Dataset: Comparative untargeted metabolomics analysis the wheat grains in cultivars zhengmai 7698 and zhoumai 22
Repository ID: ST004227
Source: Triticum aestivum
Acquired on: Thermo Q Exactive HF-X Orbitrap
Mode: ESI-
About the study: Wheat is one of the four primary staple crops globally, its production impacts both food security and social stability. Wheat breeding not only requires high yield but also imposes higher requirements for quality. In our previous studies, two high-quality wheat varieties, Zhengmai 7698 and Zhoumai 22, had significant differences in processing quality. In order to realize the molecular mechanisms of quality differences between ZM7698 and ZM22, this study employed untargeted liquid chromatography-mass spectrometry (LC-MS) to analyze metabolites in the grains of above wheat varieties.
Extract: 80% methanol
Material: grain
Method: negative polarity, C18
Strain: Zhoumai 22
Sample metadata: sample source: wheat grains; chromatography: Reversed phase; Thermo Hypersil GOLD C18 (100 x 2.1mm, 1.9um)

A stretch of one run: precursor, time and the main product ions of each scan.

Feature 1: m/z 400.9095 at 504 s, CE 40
78.9581 999
112.9846 668
302.2261 344
98.0006 308
300.9882 303
265.1513 251
180.9739 220
300.2061 183
172.8417 155
67.9574 153
353.7140 153
312.9968 153
221.7489 150
214.7783 150
82.0005 136

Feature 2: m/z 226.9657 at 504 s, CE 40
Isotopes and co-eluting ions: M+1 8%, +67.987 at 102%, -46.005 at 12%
158.9778 999
130.9827 793
114.9877 191
102.9875 117
220.9301 106
178.9944 90
142.9932 88
86.9934 81
206.9893 72
210.9765 71
181.0729 56
70.9983 47
140.9959 47
162.9993 41
92.9952 35
207.0087 26
187.0020 26
135.0832 22

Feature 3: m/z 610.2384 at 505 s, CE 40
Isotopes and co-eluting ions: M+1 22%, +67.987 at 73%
474.2680 999
300.9964 833
78.9583 605
143.8858 480
271.1123 465
339.3846 460

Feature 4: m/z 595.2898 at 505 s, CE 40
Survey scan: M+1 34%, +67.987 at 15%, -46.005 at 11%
595.2889 999
152.9951 763
78.9578 572
300.9767 460
527.2846 435
277.2203 170
301.0187 131
241.0140 129
279.2354 116
96.9688 109
171.0072 95
333.0632 83
378.1373 74
217.8027 63
214.0647 61

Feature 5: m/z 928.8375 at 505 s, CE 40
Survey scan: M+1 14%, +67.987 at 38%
214.1503 999
214.1244 754
300.9742 299
301.0153 200
238.2734 113
133.1457 106
97.8695 100

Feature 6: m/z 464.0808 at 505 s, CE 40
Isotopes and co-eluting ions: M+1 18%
464.0802 999
300.9821 551
449.0583 492
363.0272 238
434.0360 201
378.0447 125
239.2044 94
138.0625 79
95.9634 77

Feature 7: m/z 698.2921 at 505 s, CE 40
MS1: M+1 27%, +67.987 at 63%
301.0015 999
221.7477 536
162.0381 301
487.4677 292
683.6384 259

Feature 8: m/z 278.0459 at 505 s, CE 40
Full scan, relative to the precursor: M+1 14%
278.0461 999
215.8671 236
248.0480 189
215.8921 80
232.0549 35
235.0428 32
79.9576 32
75.8993 26
169.1371 22

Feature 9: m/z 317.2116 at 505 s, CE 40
112.9845 999
180.9724 126
213.9093 36
317.2120 34
248.9602 33

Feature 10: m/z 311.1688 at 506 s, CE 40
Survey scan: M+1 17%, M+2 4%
311.1687 999
183.0114 372
174.9553 275
146.9602 142
118.9651 24
242.9433 21
170.0039 15
149.0964 14
98.9548 11
197.0274 8
225.0591 8

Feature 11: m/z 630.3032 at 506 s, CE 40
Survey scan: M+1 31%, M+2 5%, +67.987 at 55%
112.9841 999
300.9935 522
112.9774 270
564.5369 224
605.5038 222
440.7160 211
298.6749 208

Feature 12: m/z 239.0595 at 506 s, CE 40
223.0280 999
102.9557 315
91.0208 73
74.9897 53
223.0048 42
149.0103 31
222.9931 24
112.9855 23

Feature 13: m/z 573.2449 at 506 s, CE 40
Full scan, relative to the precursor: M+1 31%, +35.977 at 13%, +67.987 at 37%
505.2575 999
277.2176 739
301.0004 543
164.9267 340
174.9572 240
152.9963 180
146.9617 159
78.9582 105
232.9169 85
136.9315 85
112.9851 78
67.0632 75
511.0368 70
56.9952 69
97.8983 68
110.8976 63
52.0342 60

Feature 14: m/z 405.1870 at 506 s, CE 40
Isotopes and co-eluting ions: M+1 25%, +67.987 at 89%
337.2001 999
269.2123 595
300.9789 575
112.9856 264
59.0131 207
132.9795 176
364.9891 161
152.9971 142
384.9968 111
200.8848 109

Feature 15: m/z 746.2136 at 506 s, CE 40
279.2329 999
255.2329 458
78.9579 185
152.9946 159
280.2359 123
301.0022 66
171.0068 48
256.2390 44
221.7472 39
483.2797 34
279.2009 32
300.9448 27
228.9571 20

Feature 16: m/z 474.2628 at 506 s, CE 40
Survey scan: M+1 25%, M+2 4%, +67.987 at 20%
474.2626 999
277.2173 599
78.9578 577
171.0057 154
152.9949 141
196.0374 65
214.2156 55
96.9684 46
140.0108 37
214.2421 35
277.1841 24
214.0511 23
277.1684 18
300.9725 14

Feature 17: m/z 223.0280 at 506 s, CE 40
223.0280 999
74.9896 95
149.0087 79
206.9968 41
93.0003 23
202.9932 12
182.9897 9
154.9951 9
116.9958 7
208.0390 5

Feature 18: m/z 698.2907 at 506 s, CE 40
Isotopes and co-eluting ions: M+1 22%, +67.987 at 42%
300.9825 999
112.9853 405
318.8367 221
205.0872 210

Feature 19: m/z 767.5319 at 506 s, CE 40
279.2328 999
301.0050 879
255.2358 390
277.2198 387
711.9161 345
675.4772 213
734.0378 206
105.8667 201
152.9970 193
294.9576 188
363.3344 186
213.0957 183

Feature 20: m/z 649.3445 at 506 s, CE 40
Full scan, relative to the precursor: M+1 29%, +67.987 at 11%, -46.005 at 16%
300.9975 999
341.1115 527
221.7504 497
475.4049 322
631.2270 309

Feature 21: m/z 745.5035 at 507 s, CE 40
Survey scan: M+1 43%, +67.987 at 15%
279.2328 999
255.2328 417
213.7932 356
745.5029 196
152.9949 159
78.9579 141
300.9782 80
171.0068 50
391.2315 48
279.2012 41
54.9013 21
369.3522 21
81.9153 20

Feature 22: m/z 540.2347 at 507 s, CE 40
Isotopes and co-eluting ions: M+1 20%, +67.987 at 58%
152.9951 999
540.2352 978
78.9579 603
301.0126 126
300.9688 100
453.2104 100
262.0139 84
280.0246 56
174.9780 55
255.2339 50
205.9856 47
192.9903 44
480.3158 41
96.9692 36
60.0256 35
500.0533 35
58.9607 33
118.9519 31

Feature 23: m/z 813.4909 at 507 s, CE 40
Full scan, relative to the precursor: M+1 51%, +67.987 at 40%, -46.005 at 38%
279.2369 999
300.9788 897
255.2376 546
204.2495 379
792.0543 375
56.9399 288

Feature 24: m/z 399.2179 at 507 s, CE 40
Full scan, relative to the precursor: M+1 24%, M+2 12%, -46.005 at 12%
399.2177 999
301.2180 253
353.1654 249
97.9999 188
99.0085 154
301.0053 94
262.9976 89
299.2048 83
330.9843 67
194.9269 66
355.2322 63
379.0011 58
92.9285 58
318.9874 52
358.9968 49
160.9783 49
178.9649 47
244.9845 45

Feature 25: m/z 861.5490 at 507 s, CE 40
214.7716 999
281.2517 243
300.9741 205
301.0125 185
159.1956 112
399.2815 106
78.9582 98
857.3817 88
111.9462 84
178.1978 79

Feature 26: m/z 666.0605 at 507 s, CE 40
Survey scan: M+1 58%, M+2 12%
666.0633 999
300.9709 333
184.0411 171
341.6847 103
281.2306 99

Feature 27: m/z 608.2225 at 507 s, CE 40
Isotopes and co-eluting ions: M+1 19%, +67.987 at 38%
214.7639 999
152.9953 504
540.2346 424
78.9586 311
301.0007 147
608.2278 136
300.9678 85
272.7154 81
194.8862 80
104.1028 65
50.0659 61

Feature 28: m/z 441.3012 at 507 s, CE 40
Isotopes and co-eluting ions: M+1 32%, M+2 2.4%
441.3012 999
397.3115 71
371.2953 42
399.2902 39
174.9554 18
304.9132 17
381.2809 13
146.9601 12
355.3035 12
122.0364 9
81.0333 9
135.0456 7
311.1743 7
329.2530 6
301.0092 5

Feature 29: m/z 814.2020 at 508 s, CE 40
215.8633 999
215.8892 761
300.9814 529
279.2367 234
152.0566 162
200.9072 153
752.7199 150
109.9629 143
262.8139 143

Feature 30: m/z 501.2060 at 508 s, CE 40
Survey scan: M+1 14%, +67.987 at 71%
112.9849 999
213.8491 931
213.8908 834
365.2364 649
297.2477 611
300.9921 416
213.9289 236
205.8995 224
73.0862 209
102.9327 175
213.8102 163
101.0084 160
68.0411 157

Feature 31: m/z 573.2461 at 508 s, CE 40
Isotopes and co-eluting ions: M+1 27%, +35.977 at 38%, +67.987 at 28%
277.2172 999
505.2566 979
215.7511 843
164.9266 535
174.9577 333
301.0052 234
300.9047 151
130.0648 109
87.1041 99

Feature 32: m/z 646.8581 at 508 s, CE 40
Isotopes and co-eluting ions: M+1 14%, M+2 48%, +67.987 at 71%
300.9702 999
301.0132 955
377.2361 274
522.4805 264
348.2176 242

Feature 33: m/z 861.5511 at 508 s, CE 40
300.9872 999
710.6100 242
281.2508 223
78.9582 165
119.9611 99
604.8022 94

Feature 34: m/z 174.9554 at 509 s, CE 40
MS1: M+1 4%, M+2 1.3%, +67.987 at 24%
146.9602 999
118.9651 288
174.9553 168
160.9760 41

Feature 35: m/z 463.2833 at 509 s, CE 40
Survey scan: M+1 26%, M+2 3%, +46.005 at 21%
463.2834 999
122.0361 30
421.2720 30
213.8150 26
213.8412 25
419.2980 17
301.0036 12
371.3016 9
135.0458 9
317.2529 9
146.9391 6
102.9484 6
417.2814 6
190.9288 5

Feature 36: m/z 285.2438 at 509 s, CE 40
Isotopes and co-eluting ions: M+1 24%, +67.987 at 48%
285.2443 999
148.9564 299
120.9610 152
264.9938 105
216.9919 87
178.9942 78
244.9880 78
74.0242 73
216.9455 63
78.9585 50
239.2417 44
225.0004 28
193.0816 26
146.9619 26
244.9627 24
74.0199 23
187.2038 21
264.9641 20

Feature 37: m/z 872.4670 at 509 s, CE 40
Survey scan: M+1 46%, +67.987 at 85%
300.9901 999
710.2573 293
318.9868 132
670.1777 129
386.7528 110

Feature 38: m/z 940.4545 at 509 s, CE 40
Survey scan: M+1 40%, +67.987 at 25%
300.9726 999
301.0294 790
221.7583 443
709.8170 412
440.5166 383

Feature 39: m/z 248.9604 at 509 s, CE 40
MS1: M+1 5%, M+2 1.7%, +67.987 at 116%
112.9845 999
180.9724 40

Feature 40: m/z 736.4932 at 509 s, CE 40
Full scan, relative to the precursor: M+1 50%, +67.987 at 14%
279.2332 999
736.4944 565
78.9579 563
152.9951 550
277.2174 367
216.7798 177
216.8053 52
96.9694 46
301.0026 44
169.1344 28
60.0839 26
117.9381 26
66.0094 26

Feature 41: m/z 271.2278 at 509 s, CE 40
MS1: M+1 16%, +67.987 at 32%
271.2281 999
225.2221 167
197.1908 75
183.1748 71
71.0491 56
216.0055 48
253.2201 18
204.9911 17
269.2158 17
216.0316 12
250.9951 9
59.0129 8
202.9952 7
223.0003 7
230.9876 7
108.9911 6
116.9952 6
241.1368 6

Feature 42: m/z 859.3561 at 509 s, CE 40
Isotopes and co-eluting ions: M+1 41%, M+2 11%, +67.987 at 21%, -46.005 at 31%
300.9914 999
710.2599 262
538.0513 153
749.8263 151
304.8448 143
312.9658 140
185.8626 139
62.0002 125

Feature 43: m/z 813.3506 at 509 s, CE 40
300.9830 999
279.2369 732
373.8032 298
168.0767 281
704.6486 275
648.5914 264
215.2734 253
158.0547 251
310.2543 245
56.9954 224

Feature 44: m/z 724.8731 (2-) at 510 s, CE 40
398.1371 999
280.2367 991
397.1352 982
279.2332 872
301.0071 653
678.3849 409
710.3529 371
415.1433 292
416.1509 280
300.9660 270
112.9837 230
101.0227 214
235.0812 155
134.7061 145
100.6371 125
114.0639 124

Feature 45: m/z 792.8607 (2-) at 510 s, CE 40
215.1715 999
112.9843 494
215.1970 190
300.9817 180
1113.1765 118
1369.5565 109
142.5686 91
224.9109 91

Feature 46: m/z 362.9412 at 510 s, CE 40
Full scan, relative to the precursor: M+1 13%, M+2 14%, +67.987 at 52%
158.9779 999
130.9826 463
226.9659 407
295.2289 262
114.9876 184
300.9859 92
322.9974 80
302.9879 49
342.9902 45

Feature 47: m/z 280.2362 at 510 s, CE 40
280.2365 999
96.9589 251
114.8461 22
76.9411 19
259.9143 19

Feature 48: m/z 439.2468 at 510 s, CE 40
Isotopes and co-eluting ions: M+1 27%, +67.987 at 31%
371.2591 999
300.9843 482
218.0971 118
166.9255 117
203.0729 112
324.6877 55

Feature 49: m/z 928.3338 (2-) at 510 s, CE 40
216.1676 999
216.1937 551
300.9932 506
846.3088 199
234.5851 176
1116.6661 176
175.7186 165
155.9074 147
140.8965 141

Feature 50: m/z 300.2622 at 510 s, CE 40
300.2627 999
215.0287 222
284.0003 52
164.9282 32
73.8762 19
291.9465 18
112.1191 17
72.9410 17
213.2402 16
75.9264 15

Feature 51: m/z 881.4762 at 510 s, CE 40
213.9590 999
300.9910 268
539.1891 74
808.9324 69
190.1962 61
98.9732 60
109.0776 59
683.3463 59
469.9135 58
201.7667 56
89.0109 56
262.9052 53

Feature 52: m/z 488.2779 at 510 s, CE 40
277.2171 999
488.2781 712
213.9490 497
78.9585 182
213.9136 176
221.7435 175
300.9754 165
213.9896 120
148.9579 103
351.3572 86
214.0234 83
261.3096 82
210.0555 77
163.9901 75
128.9955 75
70.9405 74
63.9338 69
213.8504 68

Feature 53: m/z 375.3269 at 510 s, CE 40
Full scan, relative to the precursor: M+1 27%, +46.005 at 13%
375.3279 999
102.9557 157
213.7974 90
333.3167 54
238.9314 36
112.9844 32
300.9876 28
170.9440 18
81.0334 17
331.3367 12
354.9878 11
314.9883 11
213.8222 9
122.0362 8
334.9877 7
79.0539 5

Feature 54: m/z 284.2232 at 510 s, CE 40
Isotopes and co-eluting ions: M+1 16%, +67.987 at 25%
74.0236 999
284.2236 985
240.2367 56
148.9578 45
259.7744 33
120.9613 29

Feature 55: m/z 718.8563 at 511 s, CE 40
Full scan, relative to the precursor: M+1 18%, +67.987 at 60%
215.1335 999
215.1075 313
300.9748 271
301.0151 208
324.1231 107
535.9542 101
55.0539 98
56.0310 96

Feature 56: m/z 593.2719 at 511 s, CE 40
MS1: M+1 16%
593.2733 999
152.9947 503
277.2174 436
78.9579 372
301.0075 238
241.0142 140
300.9671 108
78.9629 70
96.9690 68
509.7471 65
236.8765 60
158.9840 58

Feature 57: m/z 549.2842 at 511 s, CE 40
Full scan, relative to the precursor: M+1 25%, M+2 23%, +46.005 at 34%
300.9857 999
321.3861 108
154.2034 100
229.1503 90

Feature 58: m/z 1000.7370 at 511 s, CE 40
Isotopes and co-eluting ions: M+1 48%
279.2335 999
1000.7428 666
300.9697 579
301.0136 541
709.5543 261
78.9583 217
709.6780 186
869.0333 154
701.6120 154
199.7745 141
320.1454 136
116.1364 123

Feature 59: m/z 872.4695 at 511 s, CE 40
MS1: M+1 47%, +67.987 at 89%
300.9681 999
301.0196 893
101.9802 585
301.0791 548
605.9240 519
545.6522 515
394.8903 490
140.1216 489
268.2829 486
128.1575 475

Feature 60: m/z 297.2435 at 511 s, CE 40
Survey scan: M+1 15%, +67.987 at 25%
297.2436 999
216.9374 35
256.9881 18
279.2368 16
253.2572 14
143.0721 14
160.9774 13
228.9919 13
276.9924 12
92.9277 12
132.9810 9
248.9977 7
102.9560 6
149.0096 6
251.2401 6
